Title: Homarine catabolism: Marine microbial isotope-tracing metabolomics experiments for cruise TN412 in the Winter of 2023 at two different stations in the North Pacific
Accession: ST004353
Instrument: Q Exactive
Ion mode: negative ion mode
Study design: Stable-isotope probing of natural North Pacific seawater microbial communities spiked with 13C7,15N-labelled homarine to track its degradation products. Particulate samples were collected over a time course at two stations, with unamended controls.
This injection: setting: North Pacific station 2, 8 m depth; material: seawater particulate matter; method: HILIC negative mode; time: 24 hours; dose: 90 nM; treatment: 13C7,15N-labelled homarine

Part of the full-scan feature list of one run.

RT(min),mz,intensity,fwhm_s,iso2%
14.97,108.019,1.1e6,13,-
14.97,133.051,9.9e5,12,-
14.97,124.050,9.4e5,10,-
14.97,86.024,8.4e5,10,-
14.97,125.035,6.9e5,20,-
14.97,97.206,6.6e5,18,-
14.97,95.951,6.4e5,12,-
14.97,74.024,4.9e5,58,-
14.97,81.952,4.7e5,14,-
14.99,96.959,9.5e8,18,5
14.99,106.040,2.4e7,10,-
14.99,176.997,5.9e6,7,-
14.99,91.029,4.2e6,10,-
14.99,132.056,2.5e6,10,-
14.99,92.024,2.5e6,9,-
14.99,105.045,2.0e6,9,-
14.99,82.029,1.8e6,9,-
14.99,66.009,1.8e6,10,-
14.99,82.040,1.7e6,9,-
14.99,134.035,1.4e6,11,-
14.99,122.035,1.4e6,7,-
14.99,118.040,1.4e6,4,-
14.99,148.051,1.4e6,11,-
14.99,136.051,1.4e6,37,-
14.99,110.035,1.3e6,7,-
14.99,163.062,1.3e6,8,-
14.99,123.055,1.2e6,10,-
14.99,81.045,1.2e6,38,-
14.99,95.024,1.2e6,11,-
14.99,107.024,1.1e6,12,-
14.99,93.008,1.0e6,12,-
14.99,292.895,1.0e6,10,-
14.99,150.066,9.7e5,39,-
14.99,121.051,9.7e5,18,-
14.99,157.051,9.4e5,19,-
14.99,159.067,9.1e5,36,-
14.99,162.066,8.7e5,10,-
14.99,111.055,8.6e5,11,-
14.99,152.001,8.4e5,9,-
14.99,121.040,8.2e5,17,-
14.99,191.013,7.9e5,7,-
14.99,144.056,7.2e5,8,-
14.99,160.051,7.1e5,6,-
14.99,116.024,7.0e5,14,-
14.99,138.066,6.2e5,17,-
14.99,111.019,6.0e5,14,-
14.99,175.062,5.2e5,40,-
15.00,194.927,1.3e8,17,9
15.00,97.958,8.2e6,15,-
15.00,79.956,4.0e6,18,-
15.00,195.926,2.3e6,14,-
15.00,316.861,1.9e6,18,-
15.00,176.916,1.4e6,14,-
15.00,232.874,5.4e5,26,-
15.00,174.937,4.5e5,16,-
15.02,314.864,7.3e6,18,-
15.02,62.996,5.0e6,18,-
15.02,216.909,2.5e6,20,-
15.02,330.842,1.6e6,16,-
15.02,89.013,5.1e5,15,-
15.02,186.078,4.4e5,35,-
15.03,90.009,1.1e6,33,-
15.05,65.013,3.5e6,8,-
15.05,96.977,1.6e6,13,-
15.05,76.987,1.4e6,6,-
15.05,67.029,1.1e6,9,-
15.05,65.997,1.1e6,9,-
15.05,69.008,8.5e5,13,-
15.05,98.023,5.6e5,20,-
15.05,149.046,5.1e5,42,-
15.05,177.077,4.7e5,12,-
15.05,137.035,4.6e5,14,-
15.06,131.035,1.2e6,37,-
15.06,315.865,1.1e6,18,-
15.06,138.937,4.4e5,22,-
15.08,213.078,3.5e6,827,-
15.08,75.008,4.4e5,15,-
15.10,80.964,6.2e5,161,-
15.10,61.017,6.0e5,16,-
15.11,216.896,2.4e6,26,-
15.11,218.893,5.0e5,22,-
15.16,156.012,4.8e6,312,-
15.23,61.001,5.0e5,9,-
15.25,118.941,8.9e5,25,-
15.25,97.010,4.5e5,5,-
15.27,61.995,7.5e6,743,-
15.27,96.908,8.4e5,8,-
15.28,61.017,9.0e5,5,-
15.30,152.917,8.1e5,32,-
15.33,62.996,4.9e6,503,-
15.33,214.070,1.5e6,827,-
15.33,61.001,6.2e5,40,-
15.38,61.987,1.4e6,40,-
15.44,76.987,6.5e5,5,-
15.49,88.987,5.4e5,15,-
15.59,94.979,9.6e5,15,-
15.61,90.970,1.3e6,33,-
15.63,61.987,1.2e6,9,-
15.71,61.987,1.1e6,4,-
15.76,94.979,9.3e5,10,-
15.77,105.045,9.7e5,11,-
15.77,133.051,7.0e5,38,-
15.77,107.024,6.5e5,29,-
15.77,108.019,5.1e5,16,-
15.79,120.056,9.1e5,33,-
15.85,61.987,1.1e6,13,-
15.96,134.035,6.9e5,18,-
16.01,61.987,1.1e6,9,-
16.10,122.035,7.4e5,14,-
16.16,61.987,9.1e5,6,-
16.21,134.035,5.1e5,7,-
16.26,94.979,7.7e5,4,-
16.43,61.987,9.7e5,10,-
16.49,94.979,7.7e5,12,-
16.54,122.035,6.9e5,56,-
16.56,105.045,6.6e5,10,-
16.56,66.008,6.6e5,20,-
16.56,134.035,6.3e5,61,-
16.56,81.045,5.9e5,15,-
16.56,107.024,4.9e5,15,-
16.60,61.987,9.0e5,10,-
16.68,96.959,7.5e5,6,-
16.70,81.045,5.7e5,5,-
16.70,76.987,4.9e5,4,-
16.71,92.024,7.7e5,6,-
16.77,61.987,8.4e5,4,-
16.82,92.024,8.4e5,7,-
16.90,61.987,8.9e5,17,-
16.90,94.979,8.0e5,4,-
16.94,132.983,6.5e5,120,-
17.07,96.959,5.1e5,58,-
17.13,94.979,8.6e5,15,-
17.13,61.987,8.3e5,11,-
17.22,116.927,1.1e6,61,-
17.32,61.987,8.9e5,5,-
17.40,94.979,7.5e5,12,-
17.43,92.024,9.8e5,34,-
17.43,105.045,8.8e5,96,-
17.43,136.051,8.1e5,27,-
17.43,82.040,6.1e5,90,-
17.43,107.043,4.7e5,51,-
17.44,120.056,7.5e5,77,-
17.44,61.017,4.8e5,8,-
17.49,61.987,1.0e6,19,-
17.57,122.035,7.1e5,36,-
17.64,116.927,2.1e6,17,-
17.68,61.017,4.6e5,6,-
17.75,61.987,7.8e5,7,-
17.88,92.024,1.0e6,22,-
17.89,212.075,3.3e7,827,-
17.89,61.987,8.5e5,5,-
17.91,94.979,7.5e5,22,-
17.98,112.936,4.6e5,7,-
18.05,61.987,8.5e5,12,-
18.05,116.927,6.7e5,22,-
18.08,94.979,7.0e5,21,-
18.31,94.979,7.2e5,19,-
18.37,61.987,8.4e5,7,-
18.37,132.983,6.3e5,65,-
18.47,136.051,9.4e5,31,-
18.47,76.987,4.6e5,4,-
18.51,61.987,9.1e5,5,-
18.56,61.987,8.3e5,8,-
18.73,105.045,6.7e5,16,-
18.73,116.927,5.8e5,28,-
18.74,94.979,7.1e5,27,-
18.81,82.029,6.9e5,32,-
18.81,81.045,6.7e5,128,-
18.81,107.024,5.2e5,83,-
18.95,81.045,6.1e5,20,-
18.96,132.983,5.8e5,12,-
18.98,116.927,5.3e5,28,-
19.07,238.892,1.5e6,12,-
19.08,61.987,8.3e5,7,-
19.08,118.941,7.1e5,11,-
19.08,132.983,5.4e5,7,-
19.08,158.924,5.2e5,12,-
19.19,90.009,6.6e5,27,-
19.19,61.016,4.4e5,11,-
19.21,105.045,7.3e5,32,-
19.21,133.051,4.8e5,63,-
19.24,61.987,8.4e5,12,-
19.24,76.987,4.3e5,32,-
19.32,82.029,7.2e5,11,-
19.38,61.987,7.9e5,10,-
19.39,116.927,5.0e5,9,-
19.49,132.983,6.4e5,55,-
19.55,61.987,7.6e5,6,-
19.61,116.927,5.0e5,10,-
19.63,94.979,6.0e5,18,-
19.66,61.987,8.3e5,6,-
19.66,122.035,6.3e5,7,-
19.72,61.987,7.4e5,7,-
19.81,94.979,6.3e5,45,-
19.81,116.927,4.3e5,12,-
19.89,61.987,8.1e5,12,-
20.01,90.009,4.4e5,11,-
20.03,122.035,9.0e5,12,-
20.04,82.029,8.2e5,39,-
20.04,95.024,5.6e5,67,-
20.04,108.019,4.6e5,63,-
20.09,61.987,7.2e5,7,-
20.20,122.035,9.0e5,10,-
20.21,82.029,6.9e5,9,-
20.38,105.045,7.9e5,46,-
20.40,68.013,1.5e6,16,-
20.40,92.024,1.1e6,62,-
20.40,122.035,9.0e5,20,-
20.40,120.056,7.5e5,58,-
20.40,131.035,6.9e5,11,-
20.40,134.035,6.8e5,116,-
20.40,107.024,5.4e5,12,-
20.41,82.029,8.7e5,18,-
20.41,132.983,6.3e5,41,-
20.41,82.040,6.1e5,37,-
20.52,107.024,4.9e5,6,-
20.54,61.987,8.0e5,8,-
20.57,136.051,9.5e5,86,-
20.57,82.029,9.5e5,16,-
20.58,122.035,9.5e5,4,-
20.58,105.045,7.7e5,10,-
20.58,134.035,7.6e5,27,-
20.58,120.056,7.4e5,23,-
20.58,81.045,6.7e5,111,-
20.58,124.051,5.5e5,119,-
20.58,133.051,5.0e5,70,-
20.65,61.987,7.7e5,4,-
20.72,76.990,4.4e5,171,-
20.74,61.987,8.1e5,12,-
20.75,122.035,7.3e5,8,-
20.75,76.987,7.0e5,8,-
20.80,61.017,4.5e5,11,-
20.96,133.051,4.6e5,14,-
20.97,61.987,7.5e5,7,-
20.97,132.983,5.9e5,17,-
21.00,90.970,1.7e6,326,-
21.23,65.013,2.2e6,61,-
21.23,68.013,1.8e6,47,-
21.23,122.035,1.0e6,12,-
21.23,82.029,9.7e5,100,-
21.23,105.045,9.1e5,30,-
21.23,95.024,7.9e5,51,-
21.23,90.009,7.6e5,15,-
21.23,107.024,7.3e5,32,-
21.23,93.008,7.3e5,30,-
21.23,130.040,6.6e5,106,-
21.23,107.043,5.1e5,176,-
21.23,86.024,4.8e5,70,-
21.25,92.024,1.4e6,89,-
21.25,120.056,8.1e5,54,-
21.25,81.045,7.8e5,27,-
21.25,61.987,7.7e5,17,-
21.25,76.987,7.4e5,5,-
21.31,136.051,9.5e5,32,-
21.31,132.983,5.9e5,10,-
21.34,122.035,8.9e5,12,-
21.39,61.987,7.1e5,4,-
21.40,90.970,1.7e6,16,-
21.45,107.024,5.4e5,5,-
21.50,61.987,8.1e5,13,-
21.53,94.979,5.3e5,20,-
21.56,122.035,1.0e6,13,-
21.56,107.024,6.5e5,43,-
21.65,90.970,1.6e6,10,-
21.67,136.051,1.1e6,44,-
21.67,105.045,8.5e5,6,-
21.67,134.035,7.7e5,69,-
21.67,131.035,7.5e5,27,-
21.67,118.040,6.6e5,64,-
21.67,130.040,6.6e5,21,-
21.67,81.045,6.5e5,123,-
21.67,95.024,6.3e5,69,-
21.67,121.051,6.3e5,94,-
21.67,110.035,6.2e5,31,-
21.67,82.040,6.1e5,45,-
21.67,80.964,5.0e5,112,-
21.67,133.051,5.0e5,84,-
21.76,76.990,4.5e5,53,-
21.93,120.056,6.9e5,37,-
21.96,94.979,5.1e5,53,-
22.08,61.987,6.5e5,7,-
22.16,65.013,1.2e6,12,-
22.16,61.987,6.4e5,10,-
22.22,135.944,5.1e5,158,-
22.30,134.035,6.1e5,16,-
22.30,107.024,5.2e5,19,-
22.36,61.987,6.9e5,10,-
22.37,76.987,9.9e5,4,-
22.37,122.035,9.4e5,33,-
22.59,92.025,6.1e5,6,-
22.61,61.987,1.5e6,5,-
22.62,82.029,7.4e5,24,-
22.62,120.056,5.6e5,80,-
22.70,61.987,5.4e5,4,-
22.70,76.990,4.4e5,33,-
22.76,132.983,6.6e5,82,-
23.10,122.035,9.3e5,16,-
23.15,76.987,8.9e5,15,-
23.21,61.987,7.7e5,18,-
23.21,76.990,5.9e5,66,-
23.22,74.993,3.8e6,571,-
23.22,122.035,1.0e6,13,-
23.22,132.983,9.3e5,30,-
23.27,75.993,5.4e5,334,-
23.38,76.987,2.3e6,17,-
23.44,105.045,6.4e5,28,-
23.44,119.024,4.6e5,41,-
23.49,82.029,1.0e6,14,-
23.52,65.013,1.8e6,76,-
23.52,73.016,9.9e5,24,-
23.52,66.009,9.5e5,27,-
23.52,107.024,9.2e5,27,-
23.52,98.024,9.1e5,10,-
23.52,61.987,6.4e5,12,-
23.53,95.024,9.3e5,33,-
23.53,134.035,8.3e5,71,-
23.53,65.997,6.9e5,30,-
23.53,111.019,6.0e5,22,-
23.53,137.035,4.5e5,26,-
23.58,132.056,8.3e5,34,-
23.59,61.995,4.2e6,4,-
23.62,98.024,9.9e5,6,-
23.62,66.009,7.6e5,7,-
23.62,97.040,5.6e5,30,-
23.64,76.987,1.2e6,5,-
23.64,82.029,9.4e5,9,-
23.64,132.983,7.8e5,11,-
23.64,74.024,6.2e5,47,-
23.69,99.019,6.0e5,37,-
23.73,98.024,1.0e6,4,-
23.81,132.056,7.2e5,10,-
23.90,82.029,1.0e6,14,-
23.92,108.019,7.1e5,51,-
23.93,90.970,2.8e6,190,-
23.93,132.983,7.9e5,10,-
23.93,148.961,5.3e5,141,-
23.96,74.024,8.1e5,16,-
23.98,82.029,1.1e6,5,-
23.98,125.035,9.2e5,40,-
23.98,132.056,6.9e5,18,-
23.99,61.987,8.0e5,30,-
23.99,96.008,7.6e5,39,-
23.99,121.040,6.8e5,25,-
23.99,97.040,6.7e5,21,-
23.99,119.024,5.2e5,8,-
24.02,80.964,4.4e5,16,-
24.04,82.029,1.1e6,6,-
24.04,111.019,8.2e5,32,-
24.04,121.040,7.0e5,7,-
24.04,81.045,6.4e5,16,-
24.04,93.008,6.4e5,81,-
24.04,85.003,4.9e5,15,-
24.05,65.013,2.0e6,38,-
24.05,65.997,1.1e6,17,-
24.05,74.024,1.0e6,14,-
24.05,108.019,9.6e5,19,-
24.05,99.019,9.0e5,18,-
24.05,75.008,7.4e5,27,-
24.10,132.983,6.9e5,22,-
24.10,81.045,6.3e5,16,-
24.16,99.019,7.4e5,8,-
24.16,75.008,6.9e5,8,-
24.19,119.024,5.7e5,16,-
24.29,76.987,4.3e6,14,-
24.29,73.016,2.5e6,32,-
24.29,74.024,9.8e5,8,-
24.35,82.029,1.0e6,16,-
24.35,108.019,6.9e5,5,-
24.35,121.040,6.2e5,14,-
24.39,74.024,1.1e6,4,-
24.39,99.019,8.8e5,10,-
24.41,111.019,9.2e5,18,-
24.43,80.964,5.1e5,12,-
24.46,74.024,1.0e6,4,-
24.46,119.024,5.5e5,9,-
24.47,95.024,1.3e6,61,-
24.47,82.029,1.2e6,7,-
24.47,66.009,1.1e6,47,-
24.47,125.035,1.0e6,16,-
24.47,108.019,1.0e6,12,-
24.47,81.045,7.0e5,22,-
24.47,132.056,6.9e5,19,-
24.47,76.990,4.9e5,32,-
24.47,85.003,4.7e5,4,-
24.49,86.024,1.3e6,83,-
24.49,65.997,1.1e6,28,-
24.49,99.019,1.0e6,12,-
24.49,96.008,8.9e5,15,-
24.49,121.040,7.0e5,23,-
24.49,132.983,6.4e5,18,-
24.50,74.024,1.1e6,9,-
24.52,61.987,6.4e5,10,-
24.53,125.035,1.1e6,7,-
24.55,123.019,4.5e5,30,-
24.57,82.029,1.2e6,16,-
24.57,96.008,8.6e5,5,-
24.57,113.035,8.3e5,32,-
24.60,76.987,2.5e6,4,-
24.60,73.016,1.8e6,3,-
24.61,61.987,5.8e5,5,-
